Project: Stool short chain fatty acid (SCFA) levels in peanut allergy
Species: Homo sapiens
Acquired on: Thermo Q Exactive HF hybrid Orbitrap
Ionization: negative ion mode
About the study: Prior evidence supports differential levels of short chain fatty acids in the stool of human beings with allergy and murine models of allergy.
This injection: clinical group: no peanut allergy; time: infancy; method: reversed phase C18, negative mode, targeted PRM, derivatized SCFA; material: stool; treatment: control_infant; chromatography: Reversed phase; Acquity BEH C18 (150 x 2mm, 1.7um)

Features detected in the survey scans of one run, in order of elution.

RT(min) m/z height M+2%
7.02 286.9699 4.4e3 -
7.02 191.9293 4.1e3 -
7.02 379.9221 4.0e3 -
7.02 384.0816 1.2e4 -
7.02 157.0497 8.0e3 -
7.02 304.9177 6.1e3 -
7.02 365.8893 4.9e3 -
7.02 181.9168 4.8e3 -
7.03 268.0941 6.1e3 -
7.03 257.9086 4.3e3 -
7.03 213.0554 2.1e4 -
7.03 430.0869 1.1e4 -
7.03 290.8988 5.2e3 -
7.03 209.0789 4.6e3 -
7.04 197.0813 3.9e3 -
7.05 314.8741 4.8e3 -
7.05 492.8058 4.1e3 -
7.06 214.8788 7.7e3 -
7.06 181.9465 6.3e3 -
7.06 345.8644 5.4e3 -
7.06 169.0498 4.0e3 -
7.06 342.8250 3.9e3 -
7.06 172.9289 4.7e3 -
7.06 211.0972 6.0e3 -
7.06 301.9344 4.7e3 -
7.06 191.9310 4.2e3 -
7.06 161.8932 4.1e3 -
7.06 237.9074 4.1e3 -
7.06 300.9193 4.0e3 -
7.07 199.8990 1.1e4 -
7.08 271.1190 4.2e3 -
7.08 241.9135 4.0e3 -
7.08 294.0734 1.5e4 -
7.09 340.0788 4.6e3 -
7.10 343.8937 4.2e3 -
7.11 158.8922 4.1e3 -
7.11 489.8712 3.9e3 -
7.11 362.0998 1.2e4 -
7.11 204.9365 4.5e3 -
7.12 319.0798 2.8e4 -
7.12 216.9369 9.1e3 -
7.12 355.0321 7.4e3 -
7.12 241.0388 2.0e4 -
7.12 223.0281 1.5e4 -
7.12 288.0441 4.7e3 -
7.12 180.9305 4.6e3 -
7.12 236.9120 4.3e3 -
7.13 171.8312 4.0e3 -
7.13 298.9429 4.4e3 -
7.14 186.0013 4.2e3 -
7.14 169.0498 4.0e3 -
7.14 154.9729 1.0e4 -
7.14 249.0744 4.1e3 -
7.14 169.8328 7.8e3 -
7.14 157.8715 7.1e3 -
7.14 209.8334 3.9e3 -
7.15 362.1474 2.1e4 -
7.15 424.0614 8.9e3 -
7.15 166.9260 6.2e3 -
7.15 224.8033 4.1e3 -
7.16 437.8487 4.8e3 -
7.17 321.9426 6.7e3 -
7.17 342.9477 4.0e3 -
7.17 377.8672 4.2e3 -
7.19 320.8864 4.9e3 -
7.19 420.8599 4.2e3 -
7.19 249.0301 4.1e3 -
7.19 191.9309 4.0e3 -
7.19 182.8960 4.0e3 -
7.20 295.0800 6.4e3 -
7.20 294.9854 4.0e3 -
7.20 324.9427 4.0e3 -
7.21 167.8359 1.2e4 -
7.21 424.1843 6.2e3 -
7.22 180.0408 2.4e4 -
7.22 352.0764 7.4e3 -
7.22 396.1186 6.9e3 -
7.23 180.9291 6.2e3 -
7.23 235.8634 6.1e3 -
7.23 174.9154 5.0e3 -
7.24 291.8838 7.4e3 -
7.25 257.8192 3.9e3 -
7.25 190.9467 4.2e3 -
7.25 209.8334 4.2e3 -
7.26 208.9605 4.7e3 -
7.26 326.1879 4.1e3 -
7.26 159.8859 3.9e3 -
7.27 373.0639 5.8e3 -
7.27 162.0842 5.8e3 -
7.27 219.9309 4.0e3 -
7.27 236.0675 2.0e4 -
7.27 356.0738 4.0e3 -
7.28 346.0449 1.2e4 -
7.28 209.1853 5.7e3 -
7.28 377.8440 3.9e3 -
7.28 154.9319 4.4e3 -
7.29 408.0510 8.6e3 -
7.29 157.8715 8.4e3 -
7.29 293.1257 7.4e3 -
7.29 296.1444 4.5e3 -
7.29 156.9149 4.4e3 -
7.29 154.8976 4.1e3 -
7.29 219.9497 4.0e3 -
7.30 151.0391 6.8e3 -
7.30 376.1630 6.0e3 -
7.30 215.0921 4.5e3 -
7.30 311.9346 6.5e3 -
7.30 180.8123 5.4e3 -
7.31 343.1222 1.0e4 -
7.31 214.1445 1.0e4 -
7.31 298.9426 4.1e3 -
7.32 222.8989 6.5e3 -
7.32 390.9434 6.2e3 -
7.32 440.9854 4.3e3 -
7.32 334.8807 4.2e3 -
7.32 171.0192 3.9e3 -
7.32 312.0839 2.2e4 -
7.32 268.0854 1.9e4 -
7.32 182.0643 9.1e3 -
7.32 255.9219 7.0e3 -
7.32 199.9392 5.1e3 -
7.33 370.0270 5.4e3 -
7.33 236.7587 5.0e3 -
7.33 340.8863 4.8e3 -
7.33 364.0460 1.5e4 -
7.33 196.9463 1.4e4 -
7.33 384.0142 1.2e4 -
7.33 191.0456 1.1e4 -
7.33 288.9005 1.1e4 -
7.33 374.0058 9.3e3 -
7.33 435.9911 8.3e3 -
7.33 400.9721 8.1e3 -
7.33 367.9721 6.6e3 -
7.33 374.9961 6.5e3 -
7.33 327.8594 4.3e3 -
7.33 388.8789 4.3e3 -
7.33 303.9320 4.0e3 -
7.33 274.9602 4.0e3 -
7.33 310.1570 2.7e4 -
7.33 411.0009 2.6e4 -
7.33 366.9642 1.8e4 -
7.33 368.0034 1.6e4 -
7.33 372.9978 1.2e4 -
7.33 292.9869 7.3e3 -
7.33 242.8745 5.7e3 -
7.33 360.9746 5.7e3 -
7.33 369.9990 5.6e3 -
7.33 286.9699 4.6e3 -
7.33 186.0013 4.5e3 -
7.34 235.0492 2.1e4 -
7.34 364.0554 1.8e4 -
7.34 402.0532 1.6e4 -
7.34 179.0455 1.4e4 -
7.34 363.9723 7.0e3 -
7.34 356.1102 7.0e3 -
7.34 376.0040 5.2e3 -
7.34 392.9406 4.7e3 -
7.34 159.8685 4.0e3 -
7.34 381.0685 1.0e4 -
7.34 180.9229 8.2e3 -
7.34 293.0393 6.1e3 -
7.34 221.8002 4.5e3 -
7.34 396.1414 4.5e3 -
7.34 468.9596 4.0e3 -
7.34 219.9309 3.9e3 -
7.35 230.7661 1.6e4 -
7.35 299.0959 9.5e3 -
7.35 332.1928 8.5e3 -
7.35 369.9058 6.7e3 -
7.35 257.1031 5.1e3 -
7.35 354.8957 4.6e3 -
7.35 196.9463 1.4e4 -
7.36 234.7613 1.4e4 -
7.36 304.9176 6.4e3 -
7.36 288.9533 5.8e3 -
7.36 296.0208 5.2e3 -
7.36 229.1444 5.2e3 -
7.36 321.9117 4.0e3 -
7.36 178.8147 1.8e4 -
7.36 266.1574 1.5e4 -
7.36 244.9853 1.0e4 -
7.36 157.8714 8.1e3 -
7.36 305.1256 6.3e3 -
7.36 332.9322 4.8e3 -
7.37 329.1430 1.6e4 -
7.37 203.1476 1.5e4 -
7.37 235.8610 1.0e4 -
7.37 310.1047 9.6e3 -
7.37 437.8487 4.9e3 -
7.37 207.8771 4.9e3 -
7.37 341.9057 4.4e3 -
7.37 185.0061 4.2e3 -
7.37 345.8643 4.1e3 -
7.37 232.7637 2.0e4 -
7.37 235.9918 6.7e3 -
7.37 314.8509 4.0e3 -
7.37 199.9392 3.9e3 -
7.38 181.0166 4.1e3 -
7.38 215.0921 5.0e3 -
7.38 244.8880 4.2e3 -
7.38 186.8874 3.9e3 -
7.39 342.8250 4.2e3 -
7.40 154.8976 4.4e3 -
7.41 235.9892 8.9e3 -
7.41 174.9962 6.8e3 -
7.41 390.8919 4.2e3 -
7.41 332.1213 1.5e4 -
7.41 364.1322 1.1e4 -
7.42 359.1403 2.0e4 -
7.42 278.9215 4.1e3 -
7.42 233.0679 8.1e3 -
7.42 393.0354 6.9e3 -
7.42 334.1184 4.9e3 -
7.42 191.9309 4.3e3 -
7.42 274.9604 4.2e3 -
7.42 347.0610 5.3e3 -
7.42 204.9364 4.1e3 -
7.43 395.0329 6.3e3 -
7.44 378.0557 1.5e4 -
7.44 222.9059 4.1e3 -
7.44 340.0222 1.0e4 -
7.44 264.0628 8.7e3 -
7.44 209.8334 4.8e3 -
7.45 293.1257 5.3e3 -
7.45 294.9854 4.0e3 -
7.45 408.0099 4.5e3 -
7.46 324.8589 5.7e3 -
7.46 356.8880 4.4e3 -
7.47 235.9899 9.1e3 -
7.47 157.8715 7.5e3 -
7.47 174.9963 7.2e3 -
7.47 181.0154 5.4e3 -
7.47 310.1047 4.5e3 -
7.47 322.8932 4.1e3 -
7.47 298.9426 4.1e3 -
7.47 249.0298 4.0e3 -
7.47 156.9149 4.0e3 -
7.48 178.0251 1.9e4 -
7.48 492.3561 7.2e3 -
7.48 242.8747 4.5e3 -
7.48 166.0137 7.8e3 -
7.48 244.8881 4.5e3 -
7.49 376.1629 8.0e3 -
7.49 325.0978 1.3e4 -
7.49 291.8652 5.2e3 -
7.49 234.9340 4.8e3 -
7.49 211.0549 4.2e3 -
7.49 324.0450 4.0e3 -
7.50 439.0907 9.5e3 -
7.50 299.0265 5.6e3 -
7.50 259.1188 5.1e3 -
7.50 411.8549 5.1e3 -
7.50 328.0611 5.1e3 -
7.51 257.8192 4.5e3 -
7.52 321.1920 2.1e4 -
7.52 161.8932 4.0e3 -
7.52 265.8900 1.3e4 -
7.52 327.0973 3.9e3 -
7.53 185.0061 4.1e3 -
7.54 368.8898 1.1e4 -
7.54 349.0791 4.8e3 -
7.54 263.8894 4.0e3 -
7.55 400.0764 1.5e4 -
7.55 354.0710 5.0e3 -
7.55 205.0114 5.0e3 -
7.56 351.9009 4.6e3 -
7.57 473.2157 1.8e4 -
7.57 203.1476 2.3e4 -
7.57 182.8994 1.0e4 -
7.58 304.9177 7.9e3 -
7.58 411.1850 5.3e3 -
7.58 226.9005 4.3e3 -
7.58 157.8716 7.1e3 -
7.58 207.0507 3.9e3 -
7.58 342.9477 3.9e3 -
7.59 208.0359 1.2e4 -
7.59 248.8907 4.0e3 -
7.59 398.8868 6.3e3 -
7.59 273.1347 4.3e3 -
7.59 168.9231 3.8e3 -
7.60 396.1315 6.5e3 -
7.60 367.0720 4.6e3 -
7.60 439.1010 3.9e3 -
7.61 185.0425 5.5e3 -
7.61 222.9059 4.0e3 -
7.61 387.1148 4.1e3 -
7.62 196.9464 1.4e4 -
7.62 269.0972 9.1e3 -
7.62 187.9338 5.3e3 -
7.62 326.1551 6.9e3 -
7.63 235.9902 9.3e3 -
7.63 174.9963 7.0e3 -
7.63 362.9690 4.2e3 -
7.63 248.9093 3.9e3 -
7.63 206.0567 8.2e3 -
7.63 391.0875 6.3e3 -
7.63 181.0156 5.6e3 -
7.63 375.8442 4.4e3 -
7.63 329.0741 4.0e3 -
7.63 207.9756 3.9e3 -
7.64 380.0714 1.5e4 -
7.64 499.1336 1.1e4 -
7.64 242.8746 4.1e3 -
7.65 228.9939 1.0e4 -
7.65 186.0013 4.2e3 -
7.65 237.9074 4.0e3 -
7.66 219.9229 4.6e3 -
7.66 235.8618 9.7e3 -
7.68 174.9977 3.9e3 -
7.68 179.0343 7.5e3 -
7.68 157.8714 6.6e3 -
7.69 408.0662 9.8e3 -
7.69 340.0788 4.8e3 -
7.70 365.8892 6.0e3 -
7.70 236.0960 4.4e3 -
7.70 424.0614 4.2e3 -
7.71 363.1314 1.4e4 -
7.71 294.0734 1.2e4 -
7.71 467.1033 9.1e3 -
7.71 296.1444 7.8e3 -
7.71 429.8598 7.1e3 -
7.72 176.8834 5.3e3 -
7.72 171.8311 4.7e3 -
7.72 444.8913 4.2e3 -
7.72 295.8818 5.1e3 -
7.72 343.8937 4.8e3 -
7.72 354.8961 4.4e3 -
7.72 240.9027 4.0e3 -
7.73 367.0719 8.0e3 -
7.73 157.8716 6.5e3 -
7.74 163.0392 3.9e3 -
7.75 287.0446 2.7e4 -
7.75 288.0442 5.1e3 -
7.75 241.0388 1.8e4 -
7.75 223.0281 1.5e4 -
7.75 261.8925 5.3e3 -
7.76 376.1629 1.0e4 -
7.76 355.0320 4.5e3 -
7.76 334.0659 1.6e4 -
7.76 154.9729 1.2e4 -
7.77 154.8976 4.4e3 -
7.77 169.8328 9.3e3 -
7.77 283.9470 6.1e3 -
7.78 435.1425 7.3e3 -
7.78 257.1395 5.9e3 -
7.78 473.2156 1.4e4 -
7.78 167.8359 1.1e4 -
7.78 171.1019 6.9e3 -
7.78 301.9345 4.1e3 -
7.78 160.9146 4.5e3 -
7.79 182.9879 1.1e4 -
7.79 201.9056 8.8e3 -
7.79 157.8715 7.0e3 -
7.79 193.0501 6.5e3 -
7.79 296.9816 6.1e3 -
7.79 254.9056 4.7e3 -
7.79 377.8672 4.2e3 -
7.79 319.8878 3.9e3 -
7.79 163.8966 8.2e3 -
7.79 181.0160 5.6e3 -
7.80 391.8971 4.3e3 -
7.80 179.0707 3.9e3 -
7.80 198.9660 3.9e3 -
7.81 388.1267 6.7e3 -
7.81 267.8481 6.1e3 -
7.81 180.9304 5.2e3 -
7.81 249.0307 4.1e3 -
7.81 341.9058 3.8e3 -
7.81 207.8363 1.2e4 -
7.81 323.9094 6.2e3 -
7.81 213.1128 4.0e3 -
7.82 289.0932 3.9e3 -
7.82 205.8393 1.1e4 -
7.82 280.8984 8.7e3 -
7.82 174.9967 7.2e3 -
7.82 185.9682 6.2e3 -
7.82 391.0874 6.0e3 -
7.82 174.0013 5.0e3 -
7.82 333.9134 4.9e3 -
7.82 303.9321 4.5e3 -
7.82 160.9346 4.4e3 -
7.82 241.9135 4.0e3 -
7.82 184.8949 3.9e3 -
7.82 222.9834 3.9e3 -
7.83 235.9907 9.6e3 -
7.83 347.0669 7.6e3 -
7.83 314.8509 4.6e3 -
7.83 367.9067 4.5e3 -
7.83 352.0587 8.2e3 -
7.84 365.1777 8.3e3 -
7.84 382.9596 5.7e3 -
7.84 320.0478 4.7e3 -
7.84 380.9619 8.1e3 -
7.84 370.1697 7.6e3 -
7.84 321.0899 4.3e3 -
7.84 301.1759 1.1e4 -
7.84 338.1591 8.3e3 -
7.84 429.1722 6.5e3 -
7.84 253.0963 4.7e3 -
7.84 415.1690 4.3e3 -
